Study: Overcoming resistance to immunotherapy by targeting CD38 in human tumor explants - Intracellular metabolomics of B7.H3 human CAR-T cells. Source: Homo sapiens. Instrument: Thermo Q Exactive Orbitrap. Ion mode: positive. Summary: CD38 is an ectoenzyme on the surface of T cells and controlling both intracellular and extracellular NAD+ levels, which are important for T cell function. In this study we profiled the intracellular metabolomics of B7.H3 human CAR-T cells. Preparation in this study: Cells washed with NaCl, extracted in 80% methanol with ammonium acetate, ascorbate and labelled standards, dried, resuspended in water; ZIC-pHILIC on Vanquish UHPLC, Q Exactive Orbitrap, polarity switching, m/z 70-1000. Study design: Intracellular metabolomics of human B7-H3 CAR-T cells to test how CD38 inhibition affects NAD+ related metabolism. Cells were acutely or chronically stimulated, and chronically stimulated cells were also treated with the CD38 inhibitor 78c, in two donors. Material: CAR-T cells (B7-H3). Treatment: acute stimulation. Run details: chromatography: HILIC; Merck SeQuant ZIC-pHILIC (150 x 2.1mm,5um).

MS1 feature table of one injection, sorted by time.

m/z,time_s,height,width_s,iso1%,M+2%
233.115,317,4.6e5,8,-,-
185.103,317,3.1e5,7,-,-
253.130,317,3.1e5,26,-,-
273.126,318,2.4e6,10,17,-
247.093,318,1.6e6,23,-,-
138.049,318,1.1e6,16,-,-
272.129,318,7.2e5,9,-,-
253.080,318,6.1e5,29,-,-
224.053,318,4.9e5,15,-,-
302.135,319,7.0e5,24,-,-
173.086,320,1.5e6,13,-,-
117.066,320,1.2e6,7,-,-
128.082,320,1.1e6,9,-,-
109.076,320,1.0e6,20,-,-
165.077,320,8.9e5,7,-,-
202.109,320,8.6e5,10,-,-
131.082,320,7.1e5,10,-,-
160.061,320,4.9e5,31,-,-
113.090,320,3.8e5,12,-,-
124.051,320,3.7e5,12,-,-
266.104,320,3.6e5,12,-,-
214.109,320,3.5e5,28,-,-
231.136,320,3.3e5,12,-,-
235.130,320,3.0e5,8,-,-
173.085,321,2.1e6,15,-,-
242.284,321,1.8e6,5,-,-
123.067,321,1.2e6,12,-,-
156.077,321,1.0e6,12,-,-
89.071,321,9.9e5,20,-,-
194.104,321,9.3e5,12,-,-
153.077,321,8.9e5,7,-,-
145.097,321,8.8e5,12,-,-
141.077,321,8.5e5,9,-,-
169.109,321,8.5e5,6,-,-
178.098,321,8.2e5,19,-,-
173.102,321,8.1e5,17,-,-
197.104,321,6.9e5,7,-,-
211.119,321,6.7e5,12,-,-
195.088,321,6.4e5,7,-,-
224.103,321,5.7e5,52,-,-
116.082,321,4.9e5,13,-,-
236.114,321,4.6e5,12,-,-
158.093,321,4.6e5,8,-,-
222.098,321,4.3e5,15,-,-
84.056,321,3.5e5,10,-,-
150.067,321,3.5e5,8,-,-
209.140,321,3.3e5,19,-,-
207.088,321,3.2e5,13,-,-
142.050,323,2.6e6,20,-,-
85.076,323,2.2e6,7,-,-
103.087,323,1.4e6,6,-,-
174.089,324,2.0e6,14,-,-
251.070,324,8.8e5,13,-,-
308.118,324,7.4e5,44,-,-
199.089,324,5.3e5,12,-,-
184.072,324,3.3e5,49,-,-
126.079,324,3.1e5,15,-,-
138.116,325,2.1e6,6,-,-
176.092,325,1.3e6,40,-,-
108.068,325,1.1e6,14,-,-
306.156,325,3.1e5,19,-,-
111.092,326,1.6e6,5,-,-
329.115,326,9.0e5,10,-,-
322.094,326,7.7e5,9,-,-
173.031,326,5.5e5,14,-,-
304.084,327,9.6e5,12,-,-
189.087,327,6.2e5,58,-,-
139.113,327,4.5e5,10,-,-
139.124,327,4.2e5,9,-,-
251.038,327,4.0e5,58,-,-
86.060,328,1.3e6,36,-,-
234.098,328,9.4e5,54,-,-
420.151,328,7.7e5,19,-,-
73.076,330,2.5e6,7,-,-
103.087,330,1.8e6,5,-,-
239.067,330,7.0e5,69,-,-
321.082,330,4.6e5,29,-,-
289.130,330,4.1e5,27,-,-
378.178,330,3.1e5,59,-,-
87.100,331,5.6e5,16,-,-
427.168,332,7.1e5,21,-,-
370.234,332,4.1e5,16,-,-
200.165,332,3.6e5,23,-,-
343.114,333,6.3e5,26,-,-
377.251,333,5.5e5,14,-,-
168.069,333,4.8e5,57,-,-
180.146,333,4.8e5,16,-,-
173.129,333,4.8e5,14,-,-
91.107,333,4.2e5,19,-,-
198.113,333,3.3e5,71,-,-
203.220,333,3.2e5,123,-,-
170.093,334,1.5e6,22,-,-
159.077,334,9.2e5,17,-,-
183.088,334,3.9e5,28,-,-
263.124,335,8.4e5,22,-,-
227.087,336,6.9e5,15,-,-
144.066,336,5.7e5,19,-,-
103.087,338,2.2e6,5,-,-
328.103,338,3.4e5,27,-,-
194.093,339,8.8e5,22,-,-
115.123,339,4.7e5,57,-,-
145.097,339,4.5e5,24,-,-
161.082,339,3.7e5,31,-,-
205.120,339,3.5e5,14,-,-
208.120,339,3.5e5,33,-,-
281.135,340,8.3e5,44,-,-
285.108,341,1.3e6,21,14,-
190.098,341,7.5e5,22,-,-
85.028,341,7.4e5,20,-,-
147.077,341,4.4e5,26,-,-
186.124,341,3.8e5,26,-,-
154.061,341,3.4e5,27,-,-
330.119,341,3.1e5,19,-,-
184.108,342,2.6e6,20,8,-
204.115,342,1.1e6,16,-,-
307.114,342,1.1e6,16,-,-
286.140,342,8.2e5,20,-,-
204.046,342,3.4e5,16,-,-
163.072,343,1.5e6,15,-,-
112.040,343,8.8e5,29,-,-
216.070,343,5.4e5,40,-,-
145.061,343,4.9e5,17,-,-
84.045,343,4.5e5,17,-,-
261.121,343,4.4e5,33,-,-
230.066,343,4.1e5,27,-,-
164.056,343,3.5e5,11,-,-
329.096,343,3.4e5,20,-,-
290.135,343,3.2e5,34,-,-
338.146,345,9.3e5,26,-,-
205.121,345,6.6e5,13,-,-
158.093,345,3.1e5,40,-,-
144.077,345,3.0e5,20,-,-
332.145,346,3.2e5,20,-,-
275.124,347,1.2e6,20,12,-
204.136,347,5.5e5,15,-,-
217.119,348,2.4e6,15,12,-
162.113,348,2.1e6,21,-,-
101.071,348,1.8e6,23,-,-
117.066,348,8.0e5,19,-,-
259.093,348,6.9e5,41,-,-
175.098,348,6.6e5,30,-,-
155.093,348,6.4e5,19,-,-
141.077,348,4.6e5,23,-,-
260.124,348,4.0e5,37,-,-
145.050,348,3.8e5,16,-,-
190.071,348,3.8e5,21,-,-
204.139,349,3.4e5,17,-,-
134.118,349,3.3e5,25,-,-
116.071,349,3.2e5,33,-,-
162.076,350,2.3e6,22,8,-
158.045,350,2.0e6,16,-,-
127.062,350,1.2e6,13,-,-
112.051,350,1.1e6,18,-,-
130.087,350,4.4e5,21,-,-
203.056,352,1.4e6,28,-,-
320.109,352,3.0e5,14,-,-
156.077,353,6.8e5,29,-,-
195.038,354,2.3e6,15,-,-
190.083,354,8.1e5,15,-,-
118.120,354,4.5e5,8,-,-
311.168,355,2.2e6,22,-,-
304.151,355,2.0e6,21,18,-
118.094,355,6.3e5,16,-,-
211.012,355,4.3e5,15,-,-
123.041,355,3.7e5,149,-,-
185.045,355,3.1e5,22,-,-
138.116,356,2.2e6,20,-,-
127.073,356,1.3e6,10,-,-
160.134,356,7.9e5,15,-,-
118.081,357,9.3e5,10,-,-
118.079,357,6.5e5,8,-,-
120.093,357,6.2e5,16,-,-
119.092,357,4.5e5,16,-,-
377.251,357,4.2e5,21,-,-
190.155,357,3.2e5,14,-,-
196.108,359,1.5e6,40,-,-
118.092,359,1.2e6,16,-,-
91.107,359,4.7e5,17,-,-
138.122,359,3.8e5,17,-,-
132.097,359,3.1e5,12,-,-
118.121,360,9.4e5,15,-,-
185.165,360,4.1e5,30,-,-
139.115,360,3.9e5,13,-,-
261.072,360,3.3e5,42,-,-
217.082,361,2.6e6,16,8,-
119.084,361,1.4e6,10,-,-
262.092,361,4.6e5,100,-,-
235.166,362,1.2e6,11,-,-
291.070,362,8.2e5,20,-,-
269.088,362,7.6e5,20,-,-
139.125,362,4.7e5,19,-,-
180.146,362,3.6e5,20,-,-
283.140,362,3.3e5,40,-,-
221.092,363,3.3e5,20,-,-
118.051,364,6.9e5,13,-,-
131.082,364,4.1e5,60,-,-
115.087,364,4.1e5,9,-,-
118.101,364,4.1e5,6,-,-
140.068,366,1.6e6,20,-,-
257.148,366,4.6e5,15,-,-
